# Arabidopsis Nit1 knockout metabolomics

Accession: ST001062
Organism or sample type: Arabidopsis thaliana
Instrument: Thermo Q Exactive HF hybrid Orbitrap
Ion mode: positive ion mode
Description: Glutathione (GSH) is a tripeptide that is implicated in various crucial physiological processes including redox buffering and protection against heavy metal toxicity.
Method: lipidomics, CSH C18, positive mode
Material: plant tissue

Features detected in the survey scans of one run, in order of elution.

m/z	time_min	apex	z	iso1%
345.258	3.45	3.2e6	1	33
788.545	3.45	3.1e6	1	31
307.242	3.45	2.9e6	1	28
429.316	3.45	2.7e6	1	35
167.034	3.45	2.5e6	-	-
138.104	3.45	2.4e6	-	-
627.478	3.45	1.8e6	1	60
138.108	3.45	1.7e6	-	-
1119.854	3.45	1.6e6	1	78
261.149	3.45	1.5e6	-	-
209.081	3.45	1.4e6	-	-
175.148	3.45	1.4e6	-	-
411.786	3.45	1.4e6	2	66
121.029	3.45	1.4e6	-	-
411.305	3.45	1.2e6	-	-
191.071	3.45	1.2e6	-	-
333.258	3.45	1.1e6	-	-
321.258	3.45	8.6e5	-	-
495.362	3.45	7.1e5	-	-
133.101	3.45	7.1e5	-	-
193.159	3.45	6.8e5	-	-
349.253	3.45	6.3e5	-	-
595.416	3.45	6.3e5	-	-
363.269	3.45	6.1e5	-	-
129.070	3.45	5.4e5	-	-
447.347	3.45	5.3e5	-	-
492.405	3.46	2.7e6	1	35
875.631	3.46	1.9e6	2	113
464.374	3.46	1.1e6	-	-
435.322	3.46	1.1e6	-	-
593.443	3.46	9.2e5	2	57
429.241	3.46	5.0e5	-	-
811.498	3.46	3.9e6	1	56
592.420	3.46	2.7e6	-	-
812.546	3.46	1.9e6	1	36
424.794	3.46	1.9e6	2	56
770.534	3.46	1.9e6	1	56
787.498	3.46	1.3e6	-	-
724.492	3.46	1.2e6	1	35
953.582	3.46	1.0e6	-	-
794.535	3.46	9.9e5	1	60
377.284	3.46	4.6e5	-	-
815.527	3.47	1.7e6	-	-
258.098	3.47	5.0e5	-	-
951.565	3.47	4.8e5	-	-
785.482	3.47	4.7e5	1	50
259.191	3.48	3.6e6	-	-
394.302	3.48	1.4e6	-	-
472.437	3.48	1.1e6	1	37
241.180	3.48	1.0e6	-	-
883.463	3.48	9.1e5	1	34
571.430	3.48	6.5e5	2	82
354.337	3.48	5.5e5	-	-
536.468	3.48	4.6e5	-	-
798.565	3.48	2.7e6	-	-
635.490	3.48	2.0e6	2	111
394.368	3.48	7.0e5	-	-
171.149	3.48	5.2e5	-	-
848.581	3.49	3.3e6	1	53
782.542	3.49	3.1e6	1	50
861.480	3.49	2.7e6	1	55
806.537	3.49	1.7e6	1	63
550.417	3.49	1.3e6	-	-
826.566	3.49	1.1e6	1	51
584.421	3.49	1.0e6	-	-
762.517	3.49	8.9e5	-	-
775.535	3.49	8.0e5	1	43
587.438	3.49	7.5e5	-	-
836.586	3.49	6.6e5	1	50
348.327	3.49	6.3e5	-	-
824.541	3.49	5.0e5	-	-
946.609	3.49	5.0e5	-	-
776.497	3.49	4.7e5	-	-
855.503	3.50	4.0e6	-	-
613.483	3.50	1.8e6	1	48
413.783	3.50	9.9e5	2	50
712.492	3.50	7.7e5	1	47
754.503	3.50	7.7e5	1	51
214.127	3.50	6.3e5	-	-
780.520	3.50	6.3e5	1	46
486.431	3.50	6.0e5	1	49
797.553	3.50	1.5e6	-	-
421.781	3.50	9.2e5	2	54
468.441	3.50	8.5e5	1	31
877.486	3.50	8.0e5	1	65
527.403	3.50	7.0e5	2	60
281.165	3.50	6.5e5	-	-
746.534	3.50	6.3e5	-	-
441.797	3.50	5.8e5	2	54
774.565	3.51	5.2e6	1	44
782.498	3.51	5.2e6	1	41
593.457	3.51	2.1e6	1	37
816.538	3.51	1.3e6	1	56
765.472	3.51	1.3e6	1	45
688.501	3.51	1.2e6	1	52
824.581	3.51	1.0e6	1	34
306.279	3.51	7.5e5	-	-
783.567	3.51	6.8e5	-	-
557.421	3.52	2.6e6	1	37
764.532	3.52	1.8e6	1	54
403.771	3.52	1.0e6	-	-
787.452	3.52	1.0e6	1	47
214.102	3.52	9.9e5	-	-
335.258	3.52	9.8e5	1	25
337.274	3.52	8.9e5	1	25
298.311	3.52	8.2e5	-	-
304.264	3.52	6.8e5	-	-
505.390	3.52	6.6e5	2	38
477.410	3.52	6.1e5	1	44
720.498	3.52	5.9e5	1	57
429.797	3.52	5.8e5	2	50
755.536	3.52	5.7e5	-	-
307.227	3.52	5.0e5	-	-
760.489	3.52	2.8e6	1	45
832.571	3.52	2.0e6	1	48
415.357	3.52	1.6e6	1	21
757.430	3.52	6.2e5	1	29
813.513	3.54	3.8e6	1	51
301.141	3.54	2.9e6	1	13
413.266	3.54	2.3e6	1	27
368.425	3.54	1.8e6	1	27
312.326	3.54	9.9e5	1	27
789.512	3.54	8.1e5	-	-
393.291	3.54	6.1e5	-	-
800.581	3.55	7.2e5	1	36
780.481	3.55	6.4e5	1	37
159.011	3.55	5.4e5	-	-
847.474	3.55	5.0e5	-	-
884.602	3.56	4.2e6	1	57
664.511	3.56	2.2e6	2	84
187.623	3.56	1.5e6	-	-
187.629	3.56	1.0e6	-	-
479.374	3.56	8.3e5	1	30
770.533	3.56	7.3e5	1	55
187.874	3.56	6.8e5	-	-
772.549	3.56	1.3e6	1	48
409.379	3.56	1.1e6	-	-
947.514	3.56	9.7e5	1	62
856.606	3.56	8.0e5	1	50
421.310	3.56	6.6e5	-	-
954.616	3.57	1.5e6	1	52
567.442	3.57	9.0e5	-	-
420.773	3.57	5.3e5	2	71
231.642	3.58	1.8e6	2	15
335.258	3.58	1.6e6	-	-
307.227	3.58	1.4e6	1	24
231.649	3.58	1.2e6	-	-
231.893	3.58	9.7e5	-	-
953.597	3.58	6.7e5	-	-
231.900	3.58	6.4e5	-	-
828.539	3.58	2.7e6	1	44
782.535	3.58	9.1e5	1	49
297.279	3.58	8.8e5	1	29
232.881	3.58	6.2e5	-	-
448.400	3.59	4.0e6	1	28
431.373	3.59	2.2e6	1	29
364.358	3.59	1.5e6	1	32
494.385	3.59	1.2e6	1	26
408.773	3.59	1.2e6	2	47
427.357	3.59	1.2e6	1	32
800.545	3.59	5.3e5	1	58
830.592	3.60	1.4e6	1	50
160.023	3.60	4.8e5	-	-
812.505	3.61	1.1e6	1	63
413.267	3.61	1.9e6	1	27
473.319	3.61	1.3e6	1	34
567.420	3.61	7.2e5	-	-
819.488	3.61	6.1e5	1	42
794.535	3.61	5.0e5	-	-
324.327	3.61	4.8e5	-	-
774.565	3.62	2.6e6	1	47
597.413	3.62	2.4e6	1	40
784.514	3.62	2.3e6	1	52
595.473	3.62	1.4e6	1	43
395.368	3.62	1.3e6	1	29
592.458	3.62	1.1e6	1	47
789.469	3.62	1.1e6	1	46
1171.838	3.62	4.7e5	-	-
845.503	3.63	2.0e6	1	45
693.532	3.63	1.3e6	2	86
840.547	3.63	1.1e6	1	56
694.503	3.63	9.5e5	1	47
214.106	3.63	6.0e5	-	-
463.379	3.63	5.0e5	-	-
842.555	3.64	3.5e6	1	45
806.508	3.64	3.4e6	1	42
811.462	3.64	7.3e5	1	48
864.536	3.64	5.5e5	1	52
708.461	3.64	2.2e6	1	44
324.217	3.65	2.9e6	1	19
301.141	3.65	2.4e6	1	20
436.343	3.65	2.1e6	1	24
826.597	3.65	1.6e6	1	56
801.459	3.65	1.3e6	1	50
430.805	3.65	9.6e5	2	52
955.594	3.65	7.0e5	1	58
732.482	3.65	6.1e5	1	41
829.544	3.65	5.9e5	1	31
422.807	3.65	5.1e5	2	68
583.437	3.66	7.1e5	1	37
